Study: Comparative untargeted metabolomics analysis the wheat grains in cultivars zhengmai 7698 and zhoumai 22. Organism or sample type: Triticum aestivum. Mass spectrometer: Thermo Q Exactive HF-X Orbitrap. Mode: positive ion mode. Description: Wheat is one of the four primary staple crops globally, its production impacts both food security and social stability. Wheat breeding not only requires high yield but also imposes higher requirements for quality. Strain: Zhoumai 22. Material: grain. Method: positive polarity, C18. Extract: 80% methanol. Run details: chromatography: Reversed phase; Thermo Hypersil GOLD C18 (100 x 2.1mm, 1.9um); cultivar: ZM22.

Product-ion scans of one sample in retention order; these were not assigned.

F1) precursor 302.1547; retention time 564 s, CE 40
213.7929 100

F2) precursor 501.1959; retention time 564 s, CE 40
62.9825 23
69.0706 1
86.0969 3
90.9772 6
119.0083 2
124.9376 5
148.9352 3
164.9302 57
198.9744 29
220.9346 3
220.9562 23
238.9674 6
300.9659 6
303.2489 2
325.2112 2
461.2039 20
461.2724 1
501.1970 100

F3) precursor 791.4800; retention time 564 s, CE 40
81.0703 2
86.0969 5
124.9374 8
124.9993 2
176.9930 4
184.0735 8
198.9745 100
198.9960 3
216.9857 5
300.9580 7
301.2124 3
325.2104 2
437.2043 2
461.2024 2
791.4789 46

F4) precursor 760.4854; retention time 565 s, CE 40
60.0815 3
86.0969 19
124.9377 3
124.9999 16
167.9797 3
184.0732 100

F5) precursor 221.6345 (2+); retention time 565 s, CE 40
58.0659 41
67.0549 42
69.0706 10
79.0547 9
81.0705 83
83.0860 7
90.9772 48
93.0703 10
95.0860 100
107.0859 8
109.1015 60
121.1014 18
123.1170 26
133.1013 9
135.1169 7
137.1325 9
147.1171 7
203.1797 20

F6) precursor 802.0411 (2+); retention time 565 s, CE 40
124.9998 26
163.0151 21
184.0733 22
319.1949 28
337.2060 22
502.3297 100
503.3336 25
520.2956 27
521.3016 56
522.3068 20
523.3122 19
661.4220 27
661.9234 18
662.4289 15
802.0374 38
820.5136 15
1100.7542 23
1101.7463 19

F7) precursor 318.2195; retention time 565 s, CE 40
56.9630 17
56.9665 100
71.9537 24
96.9840 41
109.9916 68
110.9756 29
114.9945 15
128.0020 60
128.9861 14
142.0179 14
170.0486 17
184.0644 22
215.7810 14
224.0972 14
238.1113 30
240.1274 18
252.1266 18
316.1949 60

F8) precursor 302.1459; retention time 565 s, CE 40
215.2489 36
215.2753 100

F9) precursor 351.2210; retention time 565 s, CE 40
56.9655 15
71.9525 4
84.9603 2
97.9678 2
110.9756 5
128.9861 3
319.1936 100
320.1977 10
324.2208 3
337.2034 67
338.2075 6
351.2164 8

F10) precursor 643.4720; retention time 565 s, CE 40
56.9655 3
84.9602 13
218.0966 16
300.9715 5
308.1370 2
316.1957 6
318.2105 38
334.2053 9
336.2210 78
337.2233 3
364.2159 100
365.2195 6

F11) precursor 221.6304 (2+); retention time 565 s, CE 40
58.0659 46
67.0549 40
69.0706 11
79.0548 8
81.0704 82
90.9771 57
93.0703 10
95.0859 100
107.0858 10
109.1015 56
121.1014 16
123.1170 26
133.1014 8
135.1169 8
137.1325 9
147.1166 7
203.1793 18
215.7674 10

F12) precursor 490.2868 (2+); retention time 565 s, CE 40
81.0704 8
85.0288 6
95.0859 7
97.0287 5
98.9757 8
110.9756 6
158.9965 6
170.9966 7
213.9674 8
319.1943 42
320.1975 6
337.2047 27
337.2723 8
338.2080 5
350.1667 60
350.6681 17
433.2325 7
490.2864 100

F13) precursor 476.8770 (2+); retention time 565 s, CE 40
67.0549 7
69.0705 5
81.0704 12
95.0859 12
109.1014 5
131.0016 24
149.0121 24
197.1195 12
313.2735 11
319.1935 21
336.2205 9
336.7470 100
337.2045 15
337.2490 42
337.7504 11
415.2209 9
433.2324 29
434.2363 6

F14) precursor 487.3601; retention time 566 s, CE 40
90.9771 3
136.9310 5
154.9417 6
172.9524 3
210.9685 3
213.7967 1
213.8211 6
228.9794 2
288.9218 1
300.9816 1
305.1568 1
319.1937 2
337.2048 2
350.8917 2
455.1875 5
473.1979 9
474.2014 1
487.3612 100

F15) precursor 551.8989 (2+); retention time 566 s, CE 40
81.0705 9
86.0970 5
95.0861 9
109.1015 5
131.0017 17
149.0123 16
197.1195 13
319.1945 35
320.1984 8
337.2051 23
338.2084 6
339.2192 5
374.2579 100
374.7596 46
375.2603 8
502.3303 6
503.3314 4
504.3438 7

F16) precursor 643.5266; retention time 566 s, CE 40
84.9602 4
95.0861 2
196.0210 2
294.9976 2
300.9792 4
318.2108 14
334.2055 4
336.2204 25
364.2168 34
643.5275 100

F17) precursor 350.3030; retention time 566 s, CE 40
56.9664 14
71.9535 3
97.9679 2
110.9757 4
128.9860 3
318.1819 2
318.2108 13
319.1941 100
322.2427 5
334.2057 3
336.2215 26
337.2044 67
350.3009 15

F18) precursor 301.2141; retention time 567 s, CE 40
77.0092 14
95.0857 17
98.9062 10
113.0085 15
131.0192 44
215.8028 100

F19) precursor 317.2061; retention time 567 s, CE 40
56.9656 44
62.9825 7
71.9526 10
72.9603 3
97.9680 10
110.9757 20
119.0173 3
128.9861 13
137.0275 4
143.0021 4
146.9966 4
171.0332 5
185.0483 3
215.7979 7
227.0953 5
239.0959 3
279.1270 4
317.2090 100

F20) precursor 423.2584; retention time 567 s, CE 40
85.0141 4
103.0245 5
115.0242 5
131.0193 5
133.0347 42
151.0452 4
161.0295 100
162.0309 6
179.0404 4
303.2171 27
304.2195 4
321.2276 76
322.2298 11
335.2430 7
339.2384 12
377.2538 18
378.2571 3
423.2585 21

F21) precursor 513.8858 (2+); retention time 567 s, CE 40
81.0705 8
93.0704 3
95.0860 8
109.1016 3
131.0017 17
149.0122 13
197.1195 12
197.6215 3
213.7032 3
319.1945 26
320.1977 4
336.7475 3
337.2054 15
374.2578 100
374.7594 35
375.2626 3
377.2666 3
411.1978 3

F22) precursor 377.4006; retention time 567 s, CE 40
214.9127 100

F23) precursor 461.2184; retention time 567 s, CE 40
97.0265 4
124.9382 3
166.9629 5
198.9892 45
214.0706 5
300.9543 2
323.1964 2
325.2024 7
359.0289 2
387.1817 100
388.1859 5
415.2116 3
461.2121 83

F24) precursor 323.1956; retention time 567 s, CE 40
214.9403 1
214.9596 2
214.9831 1
300.9548 1
323.1955 100

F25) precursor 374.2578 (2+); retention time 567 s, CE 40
55.0550 4
56.9656 8
67.0549 13
69.0705 5
79.0549 4
81.0705 14
93.0704 4
95.0860 11
109.1015 5
131.0017 28
149.0123 17
197.1195 15
214.0936 4
243.1433 6
319.1945 36
320.1980 5
337.2051 19
374.2578 100

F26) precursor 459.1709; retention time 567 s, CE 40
57.0707 4
71.0862 2
90.9772 11
95.0861 2
146.9819 16
313.2740 7
323.1958 100
324.1991 7
391.1827 6

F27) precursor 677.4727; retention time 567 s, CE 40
300.9388 3
300.9804 8
323.1959 100
324.2000 3
377.2652 3
603.4273 3
677.4694 13

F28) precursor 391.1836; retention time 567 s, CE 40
90.9772 4
216.0900 3
323.1957 100
324.1988 7

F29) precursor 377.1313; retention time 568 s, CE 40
214.9108 100
214.9486 48
300.9666 51

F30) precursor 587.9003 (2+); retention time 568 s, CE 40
86.0970 28
95.0860 3
125.0000 12
163.0155 12
180.9576 3
184.0736 5
270.6421 3
319.1944 100
320.1977 12
337.2049 73
338.2080 9
351.2213 8
410.7620 25
411.2632 9
443.2562 7
502.3290 90
503.3323 17
504.3431 3
